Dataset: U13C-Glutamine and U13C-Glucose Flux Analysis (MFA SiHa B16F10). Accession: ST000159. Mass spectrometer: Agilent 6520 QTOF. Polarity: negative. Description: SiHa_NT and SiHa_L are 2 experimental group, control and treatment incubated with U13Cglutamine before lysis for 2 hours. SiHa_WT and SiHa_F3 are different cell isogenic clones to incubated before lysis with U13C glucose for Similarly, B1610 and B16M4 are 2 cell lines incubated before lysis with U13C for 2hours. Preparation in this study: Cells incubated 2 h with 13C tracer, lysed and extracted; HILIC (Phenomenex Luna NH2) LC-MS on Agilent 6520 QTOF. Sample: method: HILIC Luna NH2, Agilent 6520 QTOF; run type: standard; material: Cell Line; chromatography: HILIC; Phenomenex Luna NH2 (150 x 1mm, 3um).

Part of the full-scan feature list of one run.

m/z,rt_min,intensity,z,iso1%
750.368,27.08,1.1e3,-,-
404.989,27.08,1.1e3,-,-
565.325,27.08,1.1e3,-,-
642.352,27.08,1.0e3,-,-
818.424,27.08,1.0e3,-,-
611.324,27.08,9.3e2,-,-
293.183,27.10,2.1e3,-,-
261.135,27.10,2.1e3,-,-
417.270,27.10,1.9e3,-,-
280.989,27.10,1.7e3,-,-
446.267,27.10,1.5e3,-,-
735.378,27.10,1.5e3,-,-
235.115,27.10,1.4e3,-,-
499.303,27.10,1.3e3,-,-
511.305,27.10,1.2e3,-,-
718.371,27.10,1.2e3,-,-
539.312,27.10,1.2e3,-,-
394.982,27.10,1.2e3,-,-
909.458,27.10,1.1e3,-,-
674.368,27.10,1.1e3,-,-
783.428,27.10,1.1e3,-,-
758.409,27.10,1.1e3,-,-
719.374,27.10,1.1e3,-,-
629.347,27.10,1.0e3,-,-
389.226,27.10,9.5e2,-,-
610.346,27.10,9.4e2,-,-
855.422,27.10,9.3e2,-,-
414.874,27.11,1.9e3,-,-
433.287,27.11,1.9e3,-,-
717.387,27.11,1.7e3,-,-
369.124,27.11,1.5e3,-,-
507.297,27.11,1.5e3,-,-
809.411,27.11,1.5e3,-,-
401.162,27.11,1.2e3,-,-
765.400,27.11,1.2e3,-,-
875.449,27.11,1.2e3,1,69
537.186,27.11,1.1e3,-,-
349.190,27.11,1.1e3,-,-
763.391,27.11,1.0e3,-,-
733.392,27.11,1.0e3,-,-
748.373,27.11,1.0e3,-,-
927.445,27.11,9.4e2,-,-
213.191,27.13,1.9e3,-,-
791.410,27.13,1.5e3,1,66
483.304,27.13,1.3e3,-,-
880.023,27.13,1.3e3,-,-
702.382,27.13,1.3e3,-,-
775.407,27.13,1.1e3,-,-
661.375,27.13,1.1e3,-,-
497.294,27.13,1.1e3,-,-
655.370,27.13,1.1e3,-,-
663.382,27.13,1.1e3,-,-
523.298,27.13,1.1e3,-,-
647.364,27.13,1.1e3,-,-
593.350,27.13,9.9e2,-,-
849.436,27.13,9.7e2,-,-
449.288,27.15,2.3e3,-,-
645.364,27.15,1.7e3,-,-
687.377,27.15,1.3e3,-,-
689.369,27.15,1.2e3,-,-
761.403,27.15,1.2e3,-,-
515.305,27.15,1.0e3,-,-
618.344,27.15,1.0e3,-,-
599.334,27.15,9.8e2,-,-
199.176,27.16,2.1e3,-,-
380.980,27.16,2.1e3,-,-
448.270,27.16,2.0e3,-,-
444.976,27.16,1.8e3,-,-
729.388,27.16,1.3e3,-,-
445.233,27.16,1.2e3,-,-
531.307,27.16,1.1e3,-,-
574.320,27.16,1.0e3,-,-
682.380,27.16,1.0e3,-,-
220.069,27.16,1.0e3,-,-
315.254,27.16,1.0e3,-,-
549.313,27.16,1.0e3,-,-
409.995,27.16,9.8e2,-,-
277.128,27.18,1.8e3,-,-
430.977,27.18,1.4e3,-,-
509.316,27.18,1.4e3,-,-
428.005,27.18,1.2e3,-,-
749.380,27.18,1.1e3,-,-
527.322,27.18,1.1e3,-,-
463.274,27.20,2.0e3,-,-
819.419,27.20,1.3e3,-,-
168.970,27.20,1.3e3,-,-
793.400,27.20,1.3e3,-,-
488.279,27.20,1.2e3,-,-
869.416,27.20,9.2e2,-,-
701.385,27.21,2.2e3,-,-
325.035,27.21,2.1e3,-,-
487.292,27.21,1.4e3,-,-
644.367,27.21,1.2e3,-,-
597.354,27.21,1.2e3,-,-
505.292,27.21,1.1e3,-,-
794.396,27.21,1.0e3,-,-
626.351,27.21,9.9e2,-,-
623.379,27.23,1.7e3,-,-
350.088,27.23,1.6e3,-,-
269.220,27.23,1.5e3,-,-
257.089,27.23,1.4e3,-,-
490.292,27.23,1.3e3,-,-
243.202,27.23,1.2e3,-,-
537.324,27.23,1.1e3,-,-
493.313,27.23,1.1e3,-,-
500.298,27.23,9.9e2,-,-
713.395,27.23,9.8e2,-,-
227.204,27.25,2.1e3,-,-
477.290,27.25,1.6e3,-,-
551.328,27.25,1.1e3,-,-
667.367,27.25,1.1e3,-,-
296.167,27.25,1.0e3,-,-
514.952,27.25,1.0e3,-,-
631.351,27.25,9.8e2,-,-
795.400,27.25,9.6e2,-,-
583.323,27.25,9.3e2,-,-
418.251,27.26,2.1e3,-,-
494.972,27.26,1.6e3,3,116
517.319,27.26,1.2e3,-,-
592.339,27.26,1.1e3,-,-
606.338,27.26,9.9e2,-,-
457.291,27.26,9.3e2,-,-
404.235,27.28,2.1e3,-,-
489.294,27.28,2.1e3,-,-
608.378,27.28,1.4e3,-,-
347.212,27.28,1.0e3,-,-
297.157,27.30,2.1e3,-,-
304.174,27.30,1.9e3,-,-
227.208,27.30,1.8e3,-,-
377.193,27.30,1.6e3,-,-
483.300,27.30,1.3e3,-,-
431.240,27.30,1.3e3,-,-
671.374,27.30,1.1e3,-,-
235.118,27.31,1.7e3,-,-
263.107,27.31,1.5e3,-,-
462.287,27.31,1.3e3,-,-
737.382,27.31,1.1e3,-,-
517.097,27.33,1.9e3,-,-
465.281,27.33,1.8e3,-,-
354.861,27.33,1.5e3,-,-
409.208,27.33,1.4e3,-,-
490.305,27.33,1.3e3,-,-
539.318,27.33,1.2e3,-,-
239.067,27.33,1.1e3,-,-
253.224,27.33,1.1e3,-,-
757.422,27.33,1.0e3,-,-
280.992,27.33,1.0e3,-,-
423.043,27.33,9.4e2,-,-
692.376,27.33,9.3e2,-,-
505.301,27.35,1.2e3,-,-
685.381,27.35,1.2e3,-,-
675.386,27.35,1.1e3,-,-
217.106,27.36,1.5e3,-,-
460.296,27.36,1.2e3,-,-
168.969,27.36,1.0e3,-,-
306.157,27.38,1.2e3,-,-
495.297,27.38,1.2e3,-,-
617.368,27.38,1.1e3,-,-
281.254,27.40,1.9e3,-,-
420.234,27.40,1.8e3,-,-
618.351,27.40,9.6e2,-,-
791.419,27.40,9.4e2,-,-
263.111,27.41,1.6e3,-,-
320.166,27.41,1.1e3,-,-
178.989,27.41,9.3e2,-,-
261.132,27.43,2.1e3,-,-
257.928,27.43,1.4e3,-,-
497.288,27.43,1.2e3,-,-
565.335,27.43,1.1e3,-,-
477.290,27.45,1.6e3,-,-
313.993,27.45,1.1e3,-,-
267.150,27.46,2.1e3,-,-
479.181,27.46,1.4e3,-,-
280.988,27.46,1.2e3,-,-
269.249,27.48,1.3e3,-,-
339.183,27.48,1.3e3,-,-
259.927,27.48,1.1e3,-,-
520.116,27.48,1.1e3,-,-
276.107,27.48,1.0e3,-,-
389.218,27.48,9.8e2,-,-
353.862,27.50,1.7e3,-,-
347.100,27.50,1.6e3,-,-
433.278,27.50,1.5e3,-,-
325.190,27.50,1.4e3,-,-
521.114,27.50,1.4e3,-,-
220.071,27.50,1.2e3,-,-
609.365,27.50,1.1e3,-,-
291.102,27.51,1.7e3,-,-
372.868,27.51,1.6e3,-,-
379.247,27.51,1.5e3,-,-
520.318,27.51,1.0e3,-,-
335.164,27.51,1.0e3,-,-
249.039,27.51,9.8e2,-,-
457.278,27.51,9.4e2,-,-
345.018,27.53,2.3e3,-,-
306.152,27.53,1.0e3,-,-
581.359,27.53,1.0e3,-,-
639.373,27.53,9.8e2,-,-
377.195,27.55,1.6e3,-,-
505.298,27.55,1.0e3,-,-
